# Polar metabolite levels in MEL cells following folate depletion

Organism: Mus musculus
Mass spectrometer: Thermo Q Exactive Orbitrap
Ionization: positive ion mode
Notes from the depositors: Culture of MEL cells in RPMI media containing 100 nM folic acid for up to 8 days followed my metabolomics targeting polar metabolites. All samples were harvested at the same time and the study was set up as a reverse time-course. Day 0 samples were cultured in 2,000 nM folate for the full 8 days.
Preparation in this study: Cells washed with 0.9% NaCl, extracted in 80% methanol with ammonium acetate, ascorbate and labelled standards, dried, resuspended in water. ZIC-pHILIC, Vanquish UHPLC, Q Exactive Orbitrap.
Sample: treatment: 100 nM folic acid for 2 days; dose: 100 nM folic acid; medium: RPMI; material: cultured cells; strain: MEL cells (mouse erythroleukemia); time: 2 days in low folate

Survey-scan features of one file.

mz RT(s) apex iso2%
101.071 563 2.8e6 -
348.139 563 2.3e6 -
394.078 563 1.7e6 -
144.982 563 1.7e6 -
147.069 563 1.1e6 -
368.082 563 1.1e6 -
147.028 563 9.3e5 -
440.132 565 3.7e6 3
148.073 565 3.7e6 -
420.106 565 3.7e6 -
147.083 565 2.2e6 -
250.047 565 1.4e6 -
130.055 565 1.0e6 -
473.119 568 1.6e7 3
361.056 568 3.0e6 -
159.029 568 1.1e6 -
177.039 570 6.1e7 1
361.182 570 9.7e5 -
133.061 572 1.6e8 1
116.034 572 1.5e7 -
90.055 572 8.1e6 -
134.064 572 7.3e6 -
155.043 572 4.0e6 -
493.110 572 2.2e6 23
74.024 572 1.4e6 -
251.069 573 2.8e6 -
141.018 574 1.1e7 -
87.055 574 1.0e7 -
194.066 574 8.6e6 2
129.018 574 3.5e6 -
95.013 574 1.7e6 -
134.058 574 1.2e6 -
88.039 574 1.1e6 -
375.053 575 2.4e6 -
199.021 577 2.0e7 1
567.049 577 3.0e6 -
378.083 577 2.7e6 -
391.018 577 2.6e6 -
104.070 577 2.0e6 -
383.038 577 2.0e6 -
284.028 577 1.5e6 -
214.995 577 1.1e6 -
375.040 577 1.1e6 -
372.044 578 2.9e6 -
425.044 578 1.3e6 -
308.105 579 2.4e6 -
76.021 579 2.0e6 -
308.090 581 7.8e8 4
311.094 581 1.4e7 5
84.044 581 5.8e6 -
179.048 581 4.8e6 -
233.058 581 1.9e6 -
291.639 581 9.7e5 -
162.076 581 9.5e5 -
162.022 581 9.4e5 -
399.144 582 2.3e7 4
384.114 582 1.3e6 -
330.072 583 7.3e6 5
615.174 583 4.7e6 -
252.107 583 2.3e6 -
346.046 583 1.2e6 -
252.071 583 1.0e6 -
298.096 584 3.4e6 -
148.066 586 2.5e6 -
184.061 586 2.1e6 -
106.050 588 2.0e7 -
491.156 588 1.1e7 2
184.082 588 8.2e6 -
216.063 588 7.0e6 -
513.139 588 2.2e6 -
110.057 588 9.2e5 -
184.073 590 1.7e9 1
367.139 590 9.4e7 2
148.067 590 5.6e6 -
185.070 590 5.1e6 -
148.052 590 2.7e6 -
399.129 590 1.9e6 -
148.108 590 1.7e6 -
98.984 590 1.6e6 -
222.029 590 1.3e6 -
265.111 590 1.2e6 -
148.049 590 1.1e6 -
131.034 590 1.0e6 -
86.096 590 9.8e5 -
148.060 592 9.0e8 1
130.050 592 9.7e7 1
84.044 592 2.1e7 -
102.055 592 1.6e7 -
184.065 592 1.2e7 -
206.055 592 7.6e6 -
125.000 592 4.0e6 -
154.074 592 3.1e6 -
184.156 592 1.9e6 -
480.113 592 1.0e6 -
427.105 594 1.1e6 -
262.050 595 1.3e7 2
149.057 595 3.4e6 -
184.084 595 3.1e6 -
184.005 595 2.5e6 -
148.011 595 1.6e6 -
353.108 595 1.5e6 -
333.060 595 1.5e6 -
389.121 595 1.3e6 -
88.039 601 1.4e6 -
280.102 603 1.2e7 2
134.045 604 1.6e7 2
262.092 604 1.9e6 -
139.055 604 1.7e6 -
116.034 604 1.7e6 -
360.149 604 1.0e6 -
428.036 606 1.0e7 3
522.135 609 3.0e6 4
348.069 609 1.1e6 -
339.069 611 4.7e7 2
489.114 611 1.9e7 3
361.051 611 2.0e6 1
234.108 611 1.5e6 -
677.131 613 1.4e6 -
315.058 614 3.8e6 2
296.063 617 7.7e6 2
625.114 617 1.0e6 -
608.088 620 2.1e7 5
245.113 620 1.2e7 1
204.086 620 6.5e6 -
615.153 620 2.4e6 5
104.107 620 1.7e6 -
630.070 620 1.6e6 7
324.058 620 1.6e6 -
138.055 620 1.1e6 -
118.086 622 4.4e6 -
260.052 624 4.2e6 -
231.097 631 1.0e7 1
349.054 632 3.7e6 2
241.031 633 1.1e6 -
314.074 640 1.2e6 -
335.073 651 5.3e6 3
223.074 652 1.2e6 -
243.026 656 2.4e6 -
261.036 658 1.8e6 -
570.998 659 4.2e6 14
586.976 659 2.1e6 -
627.948 659 1.2e6 16
508.002 660 8.3e7 3
529.970 660 7.8e6 15
428.036 661 4.8e6 3
545.949 661 3.9e6 4
273.036 661 2.1e6 -
212.095 663 1.4e7 4
348.070 663 2.5e6 -
136.062 663 2.3e6 -
287.063 667 1.4e7 1
405.009 670 7.7e6 3
422.035 670 4.4e6 3
195.977 670 2.3e6 -
262.050 670 9.4e5 -
584.088 672 5.7e6 5
291.129 677 5.3e6 1
191.066 677 2.2e6 -
744.082 677 2.1e6 7
123.055 679 2.8e6 -
261.036 685 3.2e6 2
278.063 685 2.5e6 2
375.114 686 2.8e7 2
427.094 686 8.2e6 8
225.016 686 3.1e6 -
362.119 686 2.7e6 3
243.026 686 2.3e6 -
431.102 686 2.0e6 9
127.039 686 1.7e6 -
283.018 686 1.3e6 -
207.005 686 9.9e5 -
187.000 689 1.5e6 -
470.080 693 5.5e6 3
242.641 693 5.3e6 -
203.150 698 5.4e6 -
467.996 702 4.1e6 3
344.108 711 1.5e6 3
635.140 712 1.4e6 11
407.086 712 1.0e6 3
613.158 714 3.0e7 10
616.161 714 2.6e6 9
307.083 715 5.4e6 -
277.102 716 1.8e6 -
499.002 721 2.9e6 3
506.943 723 3.0e6 16
563.948 723 1.8e6 4
97.991 723 1.6e6 -
502.002 724 1.9e7 3
484.975 724 1.7e7 3
263.087 724 1.4e6 3
547.971 724 1.4e6 17
444.031 724 1.2e6 -
422.035 724 1.0e6 -
523.971 724 9.3e5 9
249.071 726 1.2e6 -
322.992 735 6.1e6 2
341.003 735 5.7e6 -
310.008 735 2.3e6 3
210.061 737 1.4e6 -
238.092 737 1.2e6 -
215.016 740 1.5e6 -
483.991 742 9.7e6 3
189.160 744 3.0e6 -
369.249 756 9.5e5 3
144.982 758 1.8e6 -
116.070 758 1.0e6 -
161.128 761 1.1e6 -
390.959 764 1.5e6 3
144.982 765 1.8e6 -
357.249 768 1.4e6 -
306.075 778 3.0e6 4
523.997 782 7.7e6 3
455.080 795 5.7e6 3
714.642 796 9.2e5 -
74.096 798 3.7e6 -
714.725 804 1.0e6 -
155.127 825 4.2e6 -
147.113 825 3.4e6 -
246.181 829 3.0e6 -
137.103 829 1.2e6 -
74.096 831 4.6e6 -
74.096 837 4.6e6 -
74.096 844 4.3e6 -
139.123 849 1.8e6 -
152.047 849 1.0e6 -
127.098 853 1.1e6 -
175.110 856 1.0e6 -
127.098 857 2.2e6 -
197.101 857 1.3e6 -
74.096 859 5.5e6 -
175.111 859 1.2e6 -
130.097 862 3.0e6 -
175.119 863 1.5e8 -
185.127 863 9.9e6 -
176.116 863 2.2e6 -
349.230 863 2.1e6 -
127.098 866 1.9e6 -
127.098 872 1.3e6 -
74.096 879 4.7e6 -
74.096 887 4.6e6 -
74.096 893 4.7e6 -
74.096 902 4.4e6 -
74.096 905 4.5e6 -
74.096 912 4.9e6 -
175.119 915 4.2e6 -
74.096 929 4.9e6 -
74.096 941 4.4e6 -
175.119 941 1.6e6 -
74.096 947 4.9e6 -
74.096 951 4.4e6 -
74.096 964 4.3e6 -
74.096 967 4.1e6 -
74.096 977 4.8e6 -
74.096 980 4.6e6 -
74.096 992 4.3e6 -
74.096 997 4.2e6 -
74.096 1009 4.1e6 -
74.096 1018 4.1e6 -
158.165 1027 1.1e6 -
74.096 1034 4.4e6 -
74.096 1047 4.1e6 -
74.096 1050 3.8e6 -
74.096 1054 4.4e6 -
74.096 1062 4.0e6 -
74.096 1072 3.9e6 -
74.096 1077 3.6e6 -
74.096 1081 4.2e6 -
74.096 1089 3.6e6 -
74.096 1102 4.1e6 -
128.953 1116 1.4e6 -
168.946 1122 1.1e6 -
128.953 1124 6.6e6 -
74.096 1124 3.8e6 -
128.953 1129 6.5e7 -
74.096 1132 3.5e6 -
128.953 1135 1.5e8 -
168.946 1135 2.8e7 -
128.948 1138 1.4e6 -
74.096 1142 3.5e6 -
129.957 1142 2.5e6 -
780.801 1142 1.1e6 -
128.948 1144 1.4e6 -
623.828 1144 1.4e6 -
168.946 1145 4.2e7 -
486.838 1145 9.3e6 -
208.938 1145 5.1e6 -
906.775 1145 1.8e6 -
128.958 1145 1.7e6 -
128.957 1145 1.7e6 -
581.837 1145 1.6e6 -
601.846 1145 1.4e6 -
727.819 1145 1.4e6 -
685.828 1145 1.4e6 -
674.837 1145 1.3e6 -
665.819 1145 1.3e6 -
826.738 1145 1.1e6 -
446.845 1145 1.9e7 -
340.881 1147 3.7e7 2
552.810 1147 9.5e6 -
592.828 1147 5.0e6 4
636.792 1147 4.5e6 -
676.810 1147 3.8e6 -
658.773 1147 3.5e6 -
592.802 1147 3.3e6 -
720.774 1147 2.3e6 -
782.774 1147 2.0e6 -
643.837 1147 1.6e6 -
804.757 1147 1.6e6 -
612.837 1147 1.5e6 -
764.737 1147 1.4e6 -
539.846 1147 1.2e6 -
749.801 1147 1.1e6 -
844.774 1147 1.1e6 -
698.764 1147 1.0e6 -
603.819 1147 1.0e6 -
928.757 1147 1.0e6 -
718.801 1147 9.8e5 -
632.846 1148 3.7e6 -
738.810 1148 2.6e6 -
358.918 1148 2.2e6 -
212.936 1148 2.0e6 -
822.793 1148 2.0e6 -
696.819 1148 1.5e6 -
707.810 1148 1.1e6 -
526.883 1148 5.5e6 -
548.865 1148 3.9e6 -
128.953 1149 2.3e8 -
234.917 1149 8.9e7 1
274.910 1149 6.4e7 2
380.874 1149 2.3e7 -
318.899 1149 2.2e7 2
296.917 1149 1.3e7 -
424.864 1149 1.2e7 -
402.882 1149 1.2e7 3
486.864 1149 6.9e6 -
508.846 1149 5.8e6 -
570.846 1149 5.6e6 -
380.899 1149 5.3e6 -
530.828 1149 5.2e6 3
464.882 1149 5.2e6 -
252.928 1149 5.2e6 1
654.828 1149 5.1e6 5
614.809 1149 4.8e6 -
698.791 1149 3.5e6 -
716.828 1149 3.0e6 -
314.902 1149 1.7e6 -
800.811 1149 1.5e6 -
130.958 1149 1.5e6 -
769.810 1149 1.4e6 -
811.802 1149 1.3e6 -
742.756 1149 1.2e6 -
550.837 1149 1.1e6 -
497.855 1149 1.0e6 -
694.846 1149 9.9e5 -
884.793 1149 9.6e5 -
864.783 1149 9.2e5 -
358.892 1150 2.0e6 -
760.792 1151 1.6e6 -
447.849 1151 1.1e6 -
610.864 1151 1.0e6 -
144.927 1165 3.1e6 -
128.959 1165 1.2e6 -
356.855 1172 1.4e6 7
250.891 1174 5.5e6 6
290.884 1174 2.6e6 7
118.086 1174 2.4e6 -
334.873 1174 1.1e6 6
184.920 1175 4.8e6 7
144.927 1177 2.4e7 7
160.901 1177 1.2e7 -
176.875 1177 1.9e6 -
162.899 1177 1.7e6 -
306.858 1177 1.4e6 13
266.865 1178 3.5e6 14
200.894 1179 4.3e6 15
322.831 1180 1.1e6 23
94.930 1181 5.2e6 -
78.956 1181 2.8e6 -
160.901 1182 3.1e7 15
178.873 1182 8.5e6 -
282.839 1182 4.3e6 21
74.096 1182 3.6e6 -
338.805 1182 1.1e6 -
382.795 1183 1.0e6 28
260.857 1184 1.4e6 25
216.867 1185 6.1e6 -
218.866 1185 1.4e6 -
360.813 1187 1.5e6 -
94.929 1188 1.4e7 -
298.813 1188 6.5e6 30
354.779 1188 1.6e6 -
138.919 1188 1.3e6 -
398.769 1188 1.5e6 -
176.875 1190 7.8e7 -
460.770 1190 1.0e6 -
622.726 1190 9.9e5 -
438.788 1191 1.3e6 -
96.928 1192 2.4e6 -
276.831 1194 6.9e6 -
376.787 1194 5.2e6 -
